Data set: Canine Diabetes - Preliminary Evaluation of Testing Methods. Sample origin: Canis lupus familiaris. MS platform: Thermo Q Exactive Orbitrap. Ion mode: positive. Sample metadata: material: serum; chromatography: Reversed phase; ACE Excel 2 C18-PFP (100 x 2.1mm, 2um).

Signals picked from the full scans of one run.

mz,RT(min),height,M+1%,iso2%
242.9972,1.22,2.7e5,-,-
192.1048,1.22,1.3e6,8,5
218.1018,1.22,4.2e5,-,-
229.1542,1.22,2.1e5,-,-
143.1065,1.22,1.8e5,-,-
124.0393,1.23,7.9e5,6,-
179.0127,1.23,2.3e5,-,-
102.0913,1.23,6.5e5,8,-
170.9765,1.23,1.8e5,-,-
151.0178,1.23,1.8e5,-,-
246.1442,1.24,5.4e5,13,-
144.1017,1.24,9.1e5,7,-
88.0393,1.24,5.0e5,-,-
288.1296,1.24,2.7e5,14,-
159.0762,1.25,4.2e5,-,-
167.0370,1.26,2.9e5,-,-
155.0812,1.26,3.0e5,-,-
265.1111,1.26,2.9e5,13,-
231.1698,1.26,3.4e5,13,-
234.1442,1.27,8.0e5,11,-
171.0761,1.27,4.7e5,-,-
208.0600,1.27,3.7e5,18,-
142.5199,1.27,3.6e5,-,-
273.0387,1.27,3.1e5,11,-
129.0656,1.27,2.6e5,-,-
134.5337,1.27,1.4e6,-,-
132.0310,1.27,1.3e6,-,-
123.0258,1.27,6.2e5,-,-
399.1478,1.27,4.7e5,16,-
148.0425,1.27,7.6e5,-,-
160.0965,1.27,6.9e5,7,-
162.9971,1.27,1.9e5,-,-
86.0600,1.28,2.1e5,-,-
219.1335,1.29,3.0e5,10,-
186.9560,1.29,1.8e5,-,-
148.1329,1.29,3.2e5,-,-
102.0549,1.29,1.2e6,5,-
158.9610,1.29,6.7e5,-,-
194.0478,1.29,3.0e5,-,-
245.1489,1.30,2.3e5,-,-
167.0125,1.31,6.8e5,-,-
116.1069,1.31,4.8e5,7,-
91.0274,1.31,6.6e5,-,-
138.0523,1.31,2.5e5,-,-
145.0350,1.31,2.0e5,-,-
81.5206,1.31,8.7e5,-,-
120.0236,1.31,4.1e5,-,-
149.0813,1.32,7.8e5,-,-
92.5223,1.32,2.5e5,-,-
140.0454,1.32,1.9e5,-,-
297.1550,1.32,1.8e5,16,-
205.0338,1.33,2.1e5,-,-
240.0708,1.33,1.8e5,-,-
115.0501,1.34,3.8e5,-,-
172.5416,1.34,3.2e5,-,-
247.0919,1.35,6.7e5,12,-
269.0738,1.35,2.5e5,12,-
126.0261,1.35,3.0e5,-,-
255.0969,1.35,2.2e5,15,-
156.0419,1.36,2.1e5,-,-
157.9736,1.36,2.2e5,-,-
158.0026,1.36,4.9e5,-,-
139.9820,1.37,7.1e5,-,-
170.0244,1.38,4.2e5,-,-
139.9632,1.38,3.6e5,-,-
130.0079,1.38,3.0e5,-,-
122.0191,1.38,5.1e5,-,-
132.1130,1.38,2.9e5,-,-
234.0102,1.38,2.3e5,-,-
172.0403,1.38,7.6e5,9,-
123.0475,1.38,3.2e5,-,-
188.0346,1.38,2.2e5,-,-
132.0035,1.38,2.1e5,-,-
110.0087,1.38,1.7e5,-,-
229.1177,1.39,5.6e5,9,-
180.9894,1.39,1.9e5,-,-
127.0753,1.39,2.5e5,-,-
117.0546,1.40,6.7e5,7,-
212.1024,1.40,3.0e5,-,-
183.0419,1.40,2.5e5,17,-
155.0447,1.40,1.9e5,-,-
170.5146,1.40,2.6e5,16,-
161.9689,1.40,1.7e5,-,-
209.0553,1.41,4.6e5,10,-
162.5282,1.41,2.8e5,13,-
136.0616,1.41,2.9e5,-,-
186.9806,1.42,2.2e5,-,-
225.0898,1.42,1.8e5,-,-
176.1278,1.42,3.2e5,10,-
174.0384,1.43,3.0e5,-,-
134.0810,1.44,3.8e5,-,-
129.0518,1.45,8.9e5,-,-
107.0702,1.45,2.1e5,-,-
124.0968,1.45,1.8e5,-,-
259.0784,1.48,1.9e5,-,-
159.0762,1.49,3.5e5,-,-
137.0266,1.50,4.3e5,-,-
111.0391,1.51,2.7e5,-,-
569.1806,1.52,8.0e5,-,-
112.0869,1.52,2.9e5,-,-
124.0505,1.53,9.4e5,4,-
100.0327,1.53,4.1e5,-,-
162.0071,1.53,2.9e5,-,-
108.5363,1.53,2.2e5,-,-
296.0844,1.53,1.2e6,12,-
358.0550,1.53,3.8e5,14,-
413.1632,1.53,3.5e5,44,-
293.0763,1.53,3.0e5,24,-
570.1838,1.53,2.0e5,-,-
320.1079,1.53,1.9e5,-,-
517.1885,1.54,2.7e5,21,-
124.0631,1.55,2.1e5,-,-
539.1701,1.55,1.8e5,29,-
297.1552,1.55,2.5e5,12,-
81.0444,1.55,1.9e5,-,-
163.0475,1.55,3.6e5,-,-
171.9916,1.55,3.2e5,-,-
135.9453,1.55,2.5e5,-,-
118.9425,1.56,9.7e5,-,-
130.9652,1.56,5.4e5,-,-
149.5832,1.56,4.5e5,-,-
154.0609,1.56,4.0e5,-,-
138.0549,1.56,2.0e5,-,-
169.0603,1.56,1.8e5,-,-
158.1173,1.58,1.3e6,8,-
86.0964,1.60,2.5e5,-,-
111.0916,1.63,3.9e5,6,-
128.0191,1.65,4.5e5,-,-
83.0216,1.65,2.2e5,-,-
172.0965,1.66,4.1e5,10,-
155.0812,1.66,3.8e5,8,-
143.1177,1.68,9.1e5,8,-
146.1173,1.68,3.1e5,8,-
125.0319,1.68,1.8e5,-,-
103.0501,1.69,2.7e5,-,-
195.1158,1.69,2.6e5,8,-
150.0581,1.69,1.4e6,5,-
172.0399,1.70,7.6e5,-,-
99.0033,1.70,2.6e5,-,-
130.0337,1.71,3.8e5,-,-
120.0655,1.71,3.8e5,-,-
184.0577,1.71,2.9e5,-,-
188.1278,1.76,3.3e5,10,-
148.0965,1.76,2.7e5,-,-
156.0891,1.76,2.2e5,14,-
208.0633,1.77,9.8e5,7,5
190.0819,1.77,3.5e5,-,-
132.0309,1.77,3.4e5,-,-
160.0423,1.77,2.8e5,-,-
143.5390,1.77,8.1e5,-,-
229.9741,1.77,6.1e5,9,6
123.0259,1.77,6.1e5,-,-
109.0284,1.77,5.8e5,-,-
230.0452,1.77,5.2e5,7,-
178.5415,1.77,4.8e5,13,-
146.0416,1.77,3.7e5,-,-
259.0918,1.77,9.7e5,11,4
111.5311,1.77,6.1e5,-,-
84.0443,1.77,6.0e5,4,-
120.5363,1.77,5.3e5,-,-
232.0123,1.77,4.3e5,6,-
125.5285,1.77,3.7e5,-,-
270.9998,1.77,3.5e5,-,-
169.5363,1.77,2.3e5,-,-
100.0231,1.78,6.1e5,-,-
214.0018,1.78,3.9e5,9,-
114.0206,1.78,3.1e5,-,-
135.0356,1.78,2.8e5,-,-
204.0974,1.79,6.3e5,9,-
145.1333,1.79,2.8e5,-,-
142.0975,1.79,1.8e5,-,-
89.0597,1.81,2.8e5,-,-
200.0913,1.82,1.1e6,9,-
129.0547,1.82,2.6e5,-,-
134.9867,1.82,1.9e5,-,-
138.0523,1.84,2.4e5,-,-
116.0705,1.84,8.6e5,6,-
136.9531,1.84,8.0e5,-,-
115.0284,1.84,6.2e5,-,-
116.9661,1.84,3.7e5,-,-
115.0390,1.84,3.6e5,6,-
126.9981,1.84,2.8e5,-,-
177.1231,1.84,2.6e5,9,-
105.0033,1.84,1.9e5,-,-
168.0652,1.85,7.3e5,10,-
148.9758,1.85,6.8e5,-,-
124.0337,1.85,1.7e5,-,-
308.1031,1.86,2.1e5,-,-
286.1213,1.86,3.2e5,14,-
120.9807,1.87,6.7e5,-,-
125.0025,1.87,1.9e5,-,-
84.9597,1.90,1.1e6,-,-
175.1074,1.93,3.3e5,7,-
188.1277,1.94,1.9e5,-,-
74.0601,1.94,6.6e5,-,-
175.0015,1.95,4.2e5,-,-
183.0510,1.95,2.9e5,-,-
109.0760,1.96,3.0e5,-,-
91.5097,1.96,2.7e5,-,-
128.0705,1.96,1.1e6,8,-
273.0836,1.96,8.0e5,12,-
138.0427,1.96,8.6e5,-,-
110.0220,1.96,4.4e5,-,-
191.0127,1.96,3.9e5,-,-
205.0015,1.97,5.5e5,7,-
200.0226,1.97,2.4e5,-,-
133.0173,1.97,4.1e5,-,-
182.9765,1.97,3.5e5,-,-
195.9890,1.97,3.3e5,-,-
152.0703,1.97,3.3e5,-,-
118.5257,1.97,3.6e5,-,-
188.0294,1.97,3.4e5,-,-
227.0395,1.97,2.7e5,19,-
215.9950,1.97,2.7e5,12,-
122.5139,1.97,2.5e5,-,-
199.9848,1.97,2.0e5,-,-
163.0179,1.97,1.9e5,-,-
140.5246,1.97,1.8e5,-,-
118.0281,1.97,1.7e5,-,-
229.0282,1.98,1.4e6,10,-
158.9963,1.98,1.1e6,5,-
199.0273,1.98,4.6e5,9,-
140.9856,1.98,4.4e5,-,-
266.9971,1.98,3.6e5,14,-
91.5097,1.98,3.1e5,-,-
121.5301,1.98,3.1e5,-,-
258.9896,1.98,2.4e5,-,-
156.9579,1.98,2.1e5,-,-
143.0272,1.98,1.7e5,-,-
85.0284,1.98,9.3e5,-,-
173.0481,1.98,5.9e5,8,-
151.0331,1.98,4.1e5,9,-
264.9991,1.98,2.5e5,27,-
174.9685,1.98,6.2e5,-,-
239.0106,1.98,4.5e5,10,-
198.9876,1.98,4.0e5,-,-
271.0158,1.98,3.7e5,9,-
289.0224,1.98,2.4e5,13,-
345.0485,1.98,2.3e5,-,-
80.0015,1.98,2.2e5,-,-
261.0275,1.98,2.2e5,-,-
70.9962,1.98,1.8e5,-,-
142.5255,1.99,1.3e6,-,-
257.9813,1.99,5.7e5,-,-
177.0067,1.99,4.5e5,7,-
165.0135,1.99,4.5e5,-,-
182.0121,1.99,4.2e5,8,-
249.0341,1.99,3.4e5,-,-
192.9791,1.99,2.0e5,-,-
112.0231,1.99,1.3e6,-,-
111.5168,2.00,1.8e5,-,-
289.1012,2.01,3.2e5,12,-
88.0757,2.01,2.6e5,-,-
174.0360,2.02,3.8e5,14,-
113.0708,2.02,5.8e5,7,-
176.1390,2.02,2.2e5,-,-
135.0526,2.03,2.0e5,-,-
245.0327,2.03,4.7e5,12,-
143.5334,2.03,3.3e5,-,-
161.0236,2.03,3.0e5,-,-
98.0125,2.03,2.2e5,-,-
123.0201,2.03,5.5e5,-,-
132.5271,2.03,1.7e5,-,-
261.0049,2.04,2.1e5,-,-
231.0439,2.04,1.9e5,-,-
175.0436,2.04,8.8e5,14,-
192.0684,2.05,6.2e5,9,-
207.0171,2.05,6.8e5,-,-
181.1080,2.05,3.7e5,8,-
184.0277,2.05,3.2e5,-,-
166.0172,2.05,2.9e5,-,-
243.0833,2.06,5.3e5,12,-
202.9836,2.06,2.4e5,-,-
345.0149,2.06,2.7e5,-,-
226.0816,2.07,2.5e5,-,-
246.0053,2.07,2.3e5,-,-
249.0811,2.07,1.7e5,-,-
229.0382,2.07,3.5e5,9,-
99.0202,2.07,8.3e5,-,-
122.0810,2.07,3.3e5,-,-
177.0865,2.07,1.9e5,-,-
265.0587,2.08,1.0e6,-,-
124.5296,2.08,6.6e5,-,-
98.9842,2.08,4.2e5,-,-
261.0253,2.08,2.5e5,-,-
389.0419,2.08,1.8e5,-,-
367.0674,2.08,7.9e5,17,27
357.0649,2.08,7.5e5,18,9
128.0705,2.08,6.9e5,9,-
337.1060,2.08,6.9e5,17,-
143.0012,2.08,6.7e5,6,-
161.0118,2.08,6.4e5,3,-
218.9947,2.08,6.2e5,9,-
178.0477,2.08,5.8e5,15,-
115.0222,2.08,4.5e5,-,-
309.0258,2.08,4.4e5,13,-
81.0093,2.08,4.0e5,-,-
335.1177,2.08,2.8e5,27,-
269.0302,2.08,2.8e5,-,-
228.0748,2.08,2.8e5,21,-
271.0283,2.08,2.6e5,-,-
277.0761,2.08,2.5e5,25,-
124.9907,2.08,2.1e5,-,-
72.0040,2.08,2.0e5,-,-
280.0896,2.08,7.1e5,-,-
515.2088,2.08,6.6e5,22,-
90.0149,2.08,5.8e5,-,-
262.0126,2.08,5.8e5,-,-
203.0223,2.08,4.6e5,-,-
275.0470,2.08,4.5e5,10,-
366.0594,2.08,3.8e5,-,-
537.1907,2.09,4.3e5,24,-
135.0295,2.09,6.6e5,-,-
158.0409,2.09,1.9e5,-,-
145.0428,2.10,2.9e5,-,-
205.9820,2.10,2.2e5,-,-
200.0000,2.11,2.1e5,-,-
387.0621,2.11,1.9e5,-,-
507.1803,2.11,2.0e5,25,-
101.5229,2.11,1.0e6,-,-
135.5358,2.11,6.5e5,-,-
167.0294,2.11,3.2e5,-,-
166.0528,2.11,2.2e5,-,-
485.1980,2.11,1.9e5,27,-
182.0299,2.12,2.8e5,-,-
269.1852,2.12,2.7e5,-,-
188.0348,2.12,2.5e5,-,-
92.5175,2.12,2.1e5,-,-
97.9913,2.12,2.9e5,-,-
193.0285,2.12,2.8e5,-,-
184.9921,2.12,2.5e5,-,-
195.0240,2.12,2.2e5,-,-
122.5380,2.12,1.7e5,-,-
113.5326,2.12,2.3e5,-,-
134.0268,2.12,1.8e5,-,-
455.1879,2.13,3.2e5,28,-
138.0523,2.14,1.0e6,-,-
477.1694,2.14,6.2e5,23,-
142.0855,2.14,3.6e5,-,-
244.1111,2.14,4.9e5,-,-
156.0894,2.14,3.9e5,-,-
98.0599,2.14,2.1e5,-,-
85.0284,2.15,3.9e5,-,-
117.0740,2.15,3.6e5,-,-
190.0708,2.15,3.3e5,-,-
248.1123,2.15,2.2e5,-,-
92.5222,2.15,2.5e5,-,-
247.1648,2.15,2.3e5,-,-
130.0860,2.15,1.9e5,-,-
190.1179,2.16,1.4e6,-,-
158.0024,2.16,3.6e5,-,-
347.1478,2.16,3.4e5,-,-
232.0262,2.16,2.8e5,-,-
75.0312,2.16,2.7e5,-,-
216.0537,2.16,7.4e5,-,-
263.1957,2.16,7.2e5,-,-
432.2370,2.16,3.5e5,-,-
87.0934,2.16,2.4e5,-,-
83.0603,2.17,9.2e5,-,-
158.9605,2.17,5.2e5,-,-
123.0440,2.17,1.8e5,-,-
301.1421,2.17,1.7e5,-,-
155.0863,2.18,7.6e5,-,-
184.9852,2.18,5.7e5,-,-
176.0657,2.18,4.5e5,-,-
81.5206,2.18,7.4e5,-,-
263.1594,2.18,2.1e5,-,-
70.0126,2.19,1.1e6,-,-
90.0548,2.19,4.9e5,-,-
92.5222,2.19,2.2e5,-,-
134.9859,2.19,2.1e5,-,-
128.0193,2.20,3.9e5,-,-
150.0140,2.20,3.0e5,-,-
79.5196,2.20,2.0e5,-,-
115.0279,2.20,1.8e5,-,-
120.0237,2.20,2.6e5,-,-
186.1124,2.20,2.2e5,-,-
110.0088,2.20,1.8e5,-,-
132.1445,2.21,8.5e5,-,-
130.9655,2.21,6.4e5,-,-
152.0315,2.21,5.1e5,-,-
171.9912,2.21,3.1e5,-,-
105.0032,2.21,2.1e5,-,-
242.0813,2.21,1.1e6,14,-
91.0274,2.21,5.4e5,-,-
135.9453,2.21,2.4e5,-,-
116.9661,2.21,3.9e5,-,-
99.0032,2.21,2.5e5,-,-
102.0339,2.22,5.0e5,-,-
126.9979,2.22,2.9e5,-,-
88.0392,2.22,2.1e5,-,-
122.0195,2.22,3.9e5,-,-
139.9818,2.22,6.8e5,-,-
221.0915,2.22,4.1e5,-,-
106.9920,2.22,2.1e5,-,-
100.0327,2.23,2.2e5,-,-
97.9913,2.23,1.9e5,-,-
117.5178,2.25,5.5e5,-,-
108.5125,2.25,4.8e5,-,-
120.0204,2.25,4.5e5,-,-
